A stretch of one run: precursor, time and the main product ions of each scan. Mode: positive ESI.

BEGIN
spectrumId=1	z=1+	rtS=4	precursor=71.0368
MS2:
55.0547   10%
56.9652   100%
60.9580   5%
67.5102   19%
END

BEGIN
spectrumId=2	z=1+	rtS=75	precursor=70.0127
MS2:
56.9652   100%
67.5101   19%
END

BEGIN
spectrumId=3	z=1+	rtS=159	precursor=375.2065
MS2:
52.9251   27%
67.9088   30%
123.0820   35%
169.8617   39%
283.1085   100%
356.2698   41%
357.2088   65%
END

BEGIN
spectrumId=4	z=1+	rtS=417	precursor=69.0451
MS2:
55.0421   1%
69.0450   100%
END

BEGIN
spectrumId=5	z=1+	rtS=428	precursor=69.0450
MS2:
55.0421   1%
69.0450   100%
END

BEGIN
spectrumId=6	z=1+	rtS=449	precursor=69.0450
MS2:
55.0421   1%
69.0450   100%
END

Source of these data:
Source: Mus musculus
Mass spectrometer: Q-Exactive
Preparation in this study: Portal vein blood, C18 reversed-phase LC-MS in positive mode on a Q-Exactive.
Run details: method: C18 reversed-phase, positive mode, Q-Exactive; time: 6 weeks; medium: high-fat diet; treatment: air (control); genotype: LDLR knockout; material: portal vein blood; latitude and longitude as deposited: 32.84 N, 117.26 W
Title: Mouse Blood Metabolites
Keywords: Mouse, Blood
